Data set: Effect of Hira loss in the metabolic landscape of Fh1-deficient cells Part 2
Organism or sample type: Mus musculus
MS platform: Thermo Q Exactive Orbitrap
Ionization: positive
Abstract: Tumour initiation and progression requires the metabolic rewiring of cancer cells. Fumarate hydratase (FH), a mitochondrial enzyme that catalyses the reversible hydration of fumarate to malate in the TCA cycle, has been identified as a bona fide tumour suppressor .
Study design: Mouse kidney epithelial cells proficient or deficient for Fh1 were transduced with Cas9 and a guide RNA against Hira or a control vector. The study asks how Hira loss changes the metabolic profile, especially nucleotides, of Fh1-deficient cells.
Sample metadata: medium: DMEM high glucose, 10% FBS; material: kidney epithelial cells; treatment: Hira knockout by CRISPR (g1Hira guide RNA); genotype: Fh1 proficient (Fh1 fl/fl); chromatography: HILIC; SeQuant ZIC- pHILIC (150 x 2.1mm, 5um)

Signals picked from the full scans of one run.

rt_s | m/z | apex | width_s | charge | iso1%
731 | 823.929 | 1.2e5 | 10 | - | -
731 | 212.112 | 1.0e5 | 7 | - | -
731 | 288.150 | 1.0e5 | 47 | - | -
731 | 244.118 | 1.0e5 | 14 | - | -
733 | 204.087 | 7.9e5 | 9 | - | -
733 | 221.077 | 4.3e5 | 9 | - | -
733 | 138.055 | 3.2e5 | 10 | - | -
733 | 268.103 | 2.3e5 | 16 | - | -
733 | 514.837 | 1.2e5 | 25 | - | -
733 | 253.008 | 1.2e5 | 10 | - | -
733 | 247.094 | 1.2e5 | 10 | - | -
734 | 433.887 | 6.6e5 | 24 | - | -
734 | 658.741 | 1.1e5 | 20 | - | -
735 | 336.894 | 6.9e5 | 25 | - | -
735 | 140.011 | 6.3e5 | 24 | - | -
735 | 248.087 | 5.2e5 | 10 | - | -
735 | 196.961 | 2.1e5 | 15 | - | -
735 | 353.920 | 2.0e5 | 25 | - | -
736 | 549.399 | 2.6e5 | 6 | - | -
736 | 638.927 | 2.3e5 | 10 | - | -
736 | 134.027 | 1.8e5 | 9 | - | -
736 | 430.041 | 1.6e5 | 11 | - | -
738 | 245.056 | 4.7e5 | 11 | - | -
738 | 146.980 | 3.5e5 | 220 | - | -
738 | 823.428 | 2.2e5 | 37 | - | -
739 | 617.697 | 8.1e5 | 43 | - | -
739 | 338.076 | 6.9e5 | 9 | - | -
739 | 144.982 | 6.8e5 | 223 | - | -
739 | 324.059 | 3.8e5 | 15 | - | -
739 | 531.864 | 1.3e5 | 21 | - | -
740 | 706.368 | 1.0e6 | 24 | - | -
740 | 688.971 | 1.3e5 | 5 | - | -
740 | 720.222 | 1.3e5 | 18 | - | -
740 | 549.287 | 1.2e5 | 11 | - | -
740 | 130.159 | 1.2e5 | 283 | - | -
741 | 158.081 | 1.7e5 | 49 | - | -
741 | 720.364 | 1.4e5 | 20 | - | -
741 | 720.079 | 1.3e5 | 18 | - | -
741 | 212.178 | 1.3e5 | 20 | - | -
743 | 430.862 | 1.9e5 | 32 | - | -
744 | 227.064 | 1.8e5 | 9 | - | -
744 | 187.071 | 1.1e5 | 6 | - | -
745 | 823.595 | 3.4e5 | 18 | - | -
745 | 460.824 | 3.1e5 | 29 | - | -
745 | 276.155 | 2.0e5 | 11 | - | -
745 | 549.622 | 1.7e5 | 17 | - | -
745 | 630.195 | 1.2e5 | 16 | - | -
745 | 218.943 | 1.1e5 | 23 | - | -
747 | 109.028 | 2.4e5 | 10 | - | -
747 | 263.053 | 1.9e5 | 11 | - | -
748 | 438.842 | 9.9e5 | 28 | 1 | 6
748 | 830.948 | 1.7e5 | 11 | - | -
748 | 610.184 | 1.0e5 | 57 | - | -
749 | 705.939 | 9.7e5 | 40 | - | -
749 | 706.511 | 7.0e5 | 20 | - | -
749 | 706.655 | 3.7e5 | 24 | - | -
749 | 240.925 | 1.8e5 | 25 | - | -
749 | 338.902 | 1.3e5 | 23 | - | -
749 | 436.866 | 1.1e5 | 33 | - | -
749 | 528.838 | 1.0e5 | 28 | - | -
749 | 139.098 | 1.0e5 | 19 | - | -
749 | 620.198 | 9.5e4 | 23 | - | -
750 | 705.796 | 3.7e5 | 42 | - | -
750 | 618.574 | 3.4e5 | 39 | - | -
750 | 358.876 | 2.3e5 | 28 | - | -
750 | 144.048 | 2.1e5 | 23 | - | -
750 | 357.934 | 1.2e5 | 34 | - | -
752 | 258.662 | 8.0e5 | 15 | 2 | 32
752 | 142.948 | 5.0e5 | 29 | - | -
752 | 122.071 | 3.8e5 | 24 | - | -
752 | 260.197 | 2.3e5 | 13 | - | -
752 | 549.510 | 1.4e5 | 20 | - | -
753 | 414.884 | 3.8e5 | 32 | - | -
753 | 414.897 | 1.1e5 | 24 | - | -
753 | 824.263 | 1.0e5 | 6 | - | -
753 | 719.935 | 9.8e4 | 9 | - | -
754 | 262.907 | 1.8e5 | 15 | - | -
755 | 283.019 | 4.5e5 | 19 | - | -
755 | 261.037 | 4.0e5 | 9 | - | -
755 | 213.048 | 3.6e5 | 9 | - | -
755 | 330.073 | 2.9e5 | 22 | - | -
755 | 134.045 | 2.9e5 | 9 | - | -
755 | 484.116 | 1.4e5 | 9 | - | -
755 | 206.055 | 9.8e4 | 20 | - | -
757 | 243.026 | 5.2e5 | 11 | - | -
757 | 219.005 | 1.3e5 | 11 | - | -
758 | 98.984 | 8.4e5 | 9 | - | -
758 | 313.029 | 2.1e5 | 10 | - | -
758 | 237.016 | 1.2e5 | 8 | - | -
758 | 212.055 | 1.1e5 | 10 | - | -
759 | 823.762 | 2.8e5 | 29 | - | -
760 | 288.253 | 4.2e5 | 318 | 1 | 20
760 | 273.037 | 3.1e5 | 15 | - | -
760 | 828.422 | 1.2e5 | 10 | - | -
762 | 212.105 | 6.1e5 | 16 | - | -
762 | 823.930 | 2.3e5 | 13 | - | -
762 | 519.179 | 1.8e5 | 53 | - | -
762 | 212.070 | 1.3e5 | 9 | - | -
762 | 184.067 | 9.6e4 | 30 | - | -
763 | 291.130 | 6.1e5 | 9 | - | -
763 | 618.449 | 5.8e5 | 37 | - | -
763 | 611.026 | 3.2e5 | 10 | - | -
763 | 809.011 | 3.1e5 | 6 | - | -
763 | 257.149 | 2.8e5 | 377 | - | -
763 | 706.798 | 2.2e5 | 28 | - | -
763 | 502.986 | 2.1e5 | 9 | - | -
763 | 830.861 | 1.5e5 | 21 | 3 | 171
764 | 567.062 | 6.0e5 | 8 | 1 | 13
764 | 365.207 | 2.1e5 | 31 | - | -
764 | 687.021 | 1.9e5 | 10 | - | -
764 | 426.991 | 1.5e5 | 18 | - | -
764 | 184.065 | 1.1e5 | 45 | - | -
765 | 665.039 | 5.0e5 | 11 | 1 | 22
765 | 618.698 | 2.1e5 | 14 | - | -
765 | 621.569 | 1.9e5 | 8 | - | -
765 | 484.276 | 1.4e5 | 10 | - | -
767 | 228.123 | 2.8e5 | 98 | - | -
767 | 709.790 | 2.7e5 | 10 | - | -
767 | 500.023 | 1.4e5 | 11 | - | -
767 | 767.102 | 1.1e5 | 11 | - | -
768 | 752.070 | 3.1e5 | 6 | - | -
768 | 88.039 | 1.6e5 | 10 | - | -
768 | 397.165 | 1.3e5 | 19 | - | -
769 | 207.998 | 7.3e5 | 6 | - | -
771 | 205.155 | 5.7e5 | 14 | - | -
771 | 134.045 | 4.9e5 | 6 | - | -
771 | 177.051 | 4.7e5 | 8 | - | -
771 | 449.076 | 1.3e5 | 6 | - | -
772 | 709.934 | 4.2e5 | 18 | - | -
772 | 383.217 | 3.8e5 | 321 | - | -
772 | 327.596 | 2.3e5 | 11 | 2 | 51
772 | 693.011 | 2.1e5 | 9 | - | -
772 | 150.112 | 1.3e5 | 361 | - | -
772 | 142.123 | 1.1e5 | 78 | - | -
772 | 559.158 | 1.1e5 | 26 | - | -
773 | 212.061 | 3.7e5 | 10 | - | -
773 | 538.083 | 2.0e5 | 8 | - | -
773 | 364.065 | 1.9e5 | 14 | - | -
773 | 620.072 | 1.4e5 | 21 | - | -
774 | 212.064 | 3.4e5 | 20 | - | -
774 | 206.152 | 3.1e5 | 11 | - | -
774 | 196.080 | 2.4e5 | 182 | - | -
774 | 212.112 | 2.2e5 | 19 | - | -
774 | 212.075 | 2.0e5 | 18 | - | -
776 | 213.094 | 6.5e5 | 81 | - | -
776 | 605.979 | 3.1e5 | 24 | - | -
776 | 828.089 | 1.5e5 | 20 | - | -
777 | 570.999 | 7.0e5 | 18 | 1 | 25
777 | 400.244 | 5.2e5 | 379 | - | -
777 | 525.029 | 4.7e5 | 18 | - | -
777 | 725.925 | 3.3e5 | 28 | - | -
777 | 710.221 | 2.8e5 | 29 | - | -
777 | 719.090 | 2.6e5 | 25 | - | -
777 | 831.113 | 2.5e5 | 11 | - | -
777 | 831.027 | 1.7e5 | 16 | - | -
777 | 830.946 | 1.6e5 | 14 | - | -
777 | 621.443 | 1.6e5 | 23 | - | -
777 | 709.645 | 1.4e5 | 10 | - | -
777 | 567.969 | 1.0e5 | 5 | - | -
778 | 98.984 | 8.6e5 | 25 | - | -
778 | 710.077 | 4.1e5 | 14 | - | -
778 | 529.969 | 3.7e5 | 14 | 1 | 49
778 | 627.947 | 2.7e5 | 26 | - | -
778 | 621.192 | 1.7e5 | 13 | - | -
778 | 347.149 | 1.6e5 | 21 | - | -
778 | 710.505 | 1.4e5 | 13 | - | -
779 | 225.016 | 4.6e5 | 9 | - | -
779 | 212.081 | 3.9e5 | 34 | - | -
779 | 768.032 | 3.8e5 | 8 | - | -
779 | 212.127 | 3.5e5 | 19 | - | -
779 | 212.068 | 2.3e5 | 6 | - | -
779 | 619.947 | 1.1e5 | 13 | - | -
781 | 261.037 | 5.3e5 | 10 | - | -
781 | 243.026 | 4.4e5 | 9 | - | -
781 | 283.019 | 4.1e5 | 10 | - | -
781 | 195.088 | 4.0e5 | 205 | - | -
781 | 127.039 | 3.9e5 | 9 | - | -
781 | 278.063 | 3.8e5 | 9 | - | -
781 | 744.082 | 2.8e5 | 10 | 1 | 31
781 | 212.008 | 2.4e5 | 14 | - | -
781 | 207.005 | 1.6e5 | 8 | - | -
781 | 831.362 | 1.5e5 | 15 | - | -
781 | 790.012 | 1.4e5 | 8 | - | -
781 | 372.545 | 1.2e5 | 8 | - | -
781 | 156.138 | 1.1e5 | 309 | - | -
781 | 319.113 | 1.1e5 | 5 | - | -
782 | 442.147 | 2.4e5 | 8 | - | -
782 | 375.114 | 2.1e5 | 8 | - | -
782 | 401.247 | 1.2e5 | 112 | - | -
783 | 529.987 | 1.3e6 | 31 | 1 | 14
783 | 247.094 | 9.5e5 | 25 | 1 | 14
783 | 212.106 | 7.7e5 | 8 | - | -
783 | 277.103 | 3.2e5 | 8 | - | -
783 | 710.364 | 1.5e5 | 14 | - | -
783 | 828.421 | 1.2e5 | 28 | - | -
784 | 828.255 | 1.3e5 | 31 | - | -
786 | 175.144 | 5.0e5 | 10 | - | -
786 | 305.098 | 4.2e5 | 8 | - | -
786 | 142.086 | 1.6e5 | 371 | - | -
786 | 172.060 | 1.3e5 | 6 | - | -
786 | 741.901 | 1.0e5 | 11 | - | -
787 | 98.984 | 8.1e5 | 10 | - | -
787 | 360.140 | 1.2e5 | 5 | - | -
787 | 139.050 | 1.1e5 | 217 | - | -
787 | 458.181 | 1.1e5 | 23 | - | -
787 | 151.032 | 1.0e5 | 182 | - | -
788 | 212.011 | 2.6e5 | 43 | - | -
789 | 212.124 | 2.5e5 | 11 | - | -
791 | 621.318 | 2.4e5 | 15 | - | -
792 | 212.078 | 2.3e5 | 9 | - | -
792 | 394.189 | 1.2e5 | 41 | - | -
792 | 395.161 | 1.0e5 | 91 | - | -
793 | 212.181 | 2.0e5 | 23 | - | -
793 | 831.197 | 1.6e5 | 14 | - | -
793 | 240.925 | 1.1e5 | 24 | - | -
793 | 726.927 | 9.7e4 | 19 | - | -
794 | 404.025 | 7.9e5 | 16 | 1 | 12
794 | 212.065 | 2.0e5 | 8 | - | -
794 | 340.081 | 1.2e5 | 8 | - | -
796 | 212.126 | 2.4e5 | 25 | - | -
796 | 426.007 | 1.8e5 | 16 | - | -
796 | 649.943 | 1.6e5 | 14 | - | -
796 | 621.192 | 1.2e5 | 18 | - | -
796 | 414.884 | 1.0e5 | 23 | - | -
797 | 270.148 | 2.2e5 | 100 | - | -
797 | 212.078 | 1.9e5 | 5 | - | -
797 | 551.967 | 1.4e5 | 25 | - | -
797 | 506.296 | 1.2e5 | 54 | - | -
798 | 747.908 | 1.6e5 | 9 | - | -
798 | 254.161 | 1.3e5 | 16 | - | -
799 | 98.984 | 7.3e5 | 6 | - | -
801 | 212.106 | 5.4e5 | 40 | - | -
801 | 212.103 | 4.8e5 | 34 | - | -
801 | 188.176 | 4.4e5 | 85 | - | -
801 | 188.115 | 3.6e5 | 9 | 2 | 22
801 | 710.078 | 2.5e5 | 15 | - | -
801 | 375.224 | 2.3e5 | 8 | - | -
801 | 635.141 | 2.3e5 | 11 | - | -
801 | 830.945 | 1.8e5 | 19 | - | -
802 | 307.083 | 4.8e5 | 9 | - | -
802 | 164.128 | 1.3e5 | 33 | - | -
802 | 112.051 | 9.8e4 | 39 | - | -
803 | 83.060 | 1.2e6 | 139 | - | -
803 | 746.098 | 8.3e5 | 11 | 1 | 27
803 | 779.609 | 4.6e5 | 8 | - | -
803 | 768.079 | 1.4e5 | 9 | - | -
803 | 621.442 | 9.8e4 | 32 | - | -
804 | 277.103 | 4.6e5 | 8 | - | -
804 | 590.089 | 1.7e5 | 9 | - | -
804 | 857.670 | 1.5e5 | 11 | - | -
806 | 262.907 | 1.7e5 | 18 | - | -
806 | 857.571 | 1.2e5 | 18 | - | -
806 | 621.317 | 1.2e5 | 33 | - | -
806 | 744.951 | 9.7e4 | 15 | - | -
807 | 714.559 | 5.4e5 | 30 | 2 | 43
807 | 142.948 | 3.7e5 | 26 | - | -
807 | 779.973 | 1.5e5 | 32 | - | -
808 | 329.159 | 1.3e5 | 175 | - | -
808 | 828.088 | 1.2e5 | 14 | - | -
809 | 659.748 | 2.7e5 | 5 | - | -
809 | 659.823 | 1.9e5 | 15 | - | -
809 | 474.175 | 1.4e5 | 8 | - | -
809 | 212.177 | 1.3e5 | 6 | - | -
811 | 245.077 | 6.6e5 | 9 | - | -
811 | 285.069 | 4.5e5 | 9 | - | -
811 | 659.902 | 2.1e5 | 8 | - | -
811 | 156.102 | 1.1e5 | 228 | - | -
812 | 364.203 | 1.6e5 | 10 | - | -
812 | 330.073 | 1.5e5 | 86 | - | -
812 | 621.568 | 1.0e5 | 16 | - | -
813 | 249.071 | 6.2e5 | 8 | - | -
813 | 271.053 | 1.8e5 | 8 | - | -
815 | 779.701 | 3.8e5 | 11 | - | -
815 | 142.939 | 3.1e5 | 10 | - | -
815 | 744.770 | 2.5e5 | 18 | - | -
815 | 262.888 | 1.8e5 | 8 | - | -
815 | 467.997 | 1.5e5 | 14 | - | -
815 | 183.965 | 1.3e5 | 11 | - | -
815 | 649.933 | 1.0e5 | 9 | - | -
815 | 354.026 | 1.0e5 | 8 | - | -
816 | 714.475 | 3.5e5 | 24 | 3 | 146
816 | 212.127 | 2.0e5 | 14 | - | -
817 | 714.391 | 2.2e5 | 25 | - | -
817 | 779.882 | 1.8e5 | 21 | - | -
817 | 831.281 | 1.3e5 | 13 | - | -
818 | 714.726 | 6.7e5 | 37 | - | -
818 | 714.642 | 5.8e5 | 33 | - | -
818 | 779.427 | 3.3e5 | 18 | - | -
818 | 659.670 | 1.6e5 | 24 | - | -
818 | 122.096 | 1.1e5 | 50 | - | -
820 | 714.893 | 4.4e5 | 16 | - | -
820 | 779.518 | 3.5e5 | 19 | - | -
820 | 831.030 | 1.4e5 | 25 | - | -
821 | 715.060 | 2.1e5 | 10 | - | -
821 | 830.861 | 1.3e5 | 34 | - | -
821 | 160.076 | 1.0e5 | 23 | - | -
822 | 240.142 | 3.3e5 | 332 | - | -
822 | 659.593 | 1.8e5 | 30 | - | -
822 | 193.134 | 1.5e5 | 232 | - | -
822 | 715.143 | 1.3e5 | 23 | - | -
822 | 212.057 | 1.1e5 | 15 | - | -
822 | 828.256 | 1.1e5 | 13 | - | -
823 | 98.984 | 8.0e5 | 17 | - | -
823 | 779.336 | 2.6e5 | 23 | - | -
823 | 214.647 | 2.1e5 | 13 | - | -
823 | 617.697 | 1.4e5 | 20 | - | -
823 | 262.050 | 1.2e5 | 131 | - | -
823 | 599.978 | 1.1e5 | 14 | - | -
825 | 857.368 | 1.5e5 | 18 | - | -
825 | 857.569 | 1.3e5 | 14 | - | -
826 | 528.940 | 3.3e5 | 25 | - | -
826 | 714.976 | 2.7e5 | 23 | - | -
826 | 547.971 | 1.7e5 | 16 | - | -
826 | 702.898 | 1.2e5 | 23 | - | -
827 | 466.013 | 1.2e5 | 19 | - | -
827 | 212.182 | 1.2e5 | 10 | - | -
829 | 506.958 | 9.9e5 | 24 | 1 | 11
829 | 369.249 | 7.0e5 | 14 | 1 | 20
829 | 444.031 | 5.8e5 | 18 | - | -
829 | 185.128 | 2.9e5 | 13 | - | -
829 | 256.165 | 1.9e5 | 282 | - | -
829 | 212.011 | 1.8e5 | 32 | - | -
829 | 523.971 | 1.4e5 | 20 | - | -
830 | 212.065 | 2.1e5 | 32 | - | -
830 | 606.085 | 1.5e5 | 10 | - | -
830 | 604.919 | 1.1e5 | 20 | - | -
831 | 779.790 | 2.7e5 | 6 | - | -
831 | 259.154 | 1.1e5 | 288 | - | -
834 | 179.128 | 4.4e5 | 14 | 2 | 15
834 | 884.792 | 1.7e5 | 11 | - | -
835 | 357.249 | 1.0e6 | 15 | 1 | 19
835 | 98.984 | 7.7e5 | 10 | - | -
835 | 884.583 | 1.3e5 | 8 | - | -
836 | 202.180 | 1.3e5 | 350 | - | -
836 | 170.117 | 1.0e5 | 245 | - | -
837 | 258.110 | 9.1e5 | 6 | - | -
837 | 171.076 | 1.0e5 | 20 | - | -
841 | 98.984 | 7.5e5 | 8 | - | -
841 | 830.946 | 1.5e5 | 11 | - | -
842 | 372.035 | 1.7e5 | 11 | - | -
844 | 202.647 | 2.1e5 | 11 | - | -
845 | 714.558 | 3.3e5 | 10 | - | -
846 | 884.840 | 1.1e5 | 8 | - | -
846 | 112.051 | 1.0e5 | 79 | - | -
847 | 404.287 | 1.1e5 | 13 | - | -
849 | 243.158 | 2.7e5 | 14 | - | -
849 | 424.102 | 1.8e5 | 8 | - | -
849 | 221.138 | 1.5e5 | 291 | - | -
850 | 252.188 | 1.3e5 | 361 | - | -
850 | 212.112 | 1.2e5 | 27 | - | -
851 | 132.077 | 6.0e5 | 5 | - | -
851 | 505.975 | 3.0e5 | 24 | - | -
851 | 174.124 | 1.3e5 | 15 | - | -
853 | 212.109 | 1.9e5 | 61 | - | -
853 | 94.065 | 1.1e5 | 140 | - | -
854 | 779.336 | 1.3e5 | 6 | - | -
854 | 208.170 | 1.2e5 | 75 | - | -
854 | 240.925 | 1.2e5 | 84 | - | -
854 | 326.988 | 9.6e4 | 113 | - | -
855 | 98.984 | 7.8e5 | 13 | - | -
855 | 705.938 | 1.2e5 | 9 | - | -
855 | 706.368 | 1.0e5 | 11 | - | -
856 | 342.202 | 2.1e5 | 95 | - | -
858 | 714.809 | 2.1e5 | 8 | - | -
858 | 618.324 | 1.1e5 | 28 | - | -
859 | 212.127 | 1.6e5 | 22 | - | -
859 | 830.943 | 1.2e5 | 13 | - | -
860 | 88.076 | 8.0e5 | 178 | - | -
861 | 98.984 | 7.5e5 | 19 | - | -
863 | 212.066 | 1.1e5 | 19 | - | -
864 | 603.023 | 6.3e5 | 10 | 1 | 19
864 | 405.009 | 5.5e5 | 10 | - | -
864 | 422.036 | 2.8e5 | 10 | - | -
865 | 581.041 | 2.1e5 | 10 | - | -
865 | 625.005 | 2.0e5 | 10 | - | -
865 | 115.087 | 1.2e5 | 20 | - | -
867 | 116.071 | 5.1e5 | 22 | - | -
867 | 186.124 | 1.7e5 | 33 | - | -
867 | 252.003 | 9.7e4 | 113 | - | -
868 | 133.097 | 5.6e5 | 20 | - | -
870 | 144.102 | 6.1e5 | 11 | - | -
870 | 255.097 | 3.8e5 | 17 | - | -
870 | 372.216 | 1.4e5 | 14 | - | -
870 | 189.135 | 1.2e5 | 13 | - | -
872 | 188.139 | 1.0e6 | 11 | 1 | 9
873 | 212.062 | 1.6e5 | 20 | - | -
873 | 617.697 | 1.2e5 | 6 | - | -
873 | 212.123 | 1.2e5 | 13 | - | -
875 | 714.977 | 1.3e5 | 9 | - | -
878 | 114.091 | 1.2e6 | 120 | - | -
878 | 212.128 | 1.6e5 | 23 | - | -
879 | 217.133 | 1.0e5 | 14 | - | -
879 | 828.087 | 1.0e5 | 24 | - | -
881 | 432.257 | 1.5e5 | 13 | - | -
881 | 831.197 | 1.4e5 | 20 | - | -
882 | 830.947 | 1.1e5 | 11 | 3 | 92
883 | 216.632 | 5.7e5 | 14 | - | -
883 | 831.112 | 1.3e5 | 75 | - | -
883 | 706.369 | 1.2e5 | 20 | - | -
883 | 212.076 | 1.0e5 | 58 | - | -
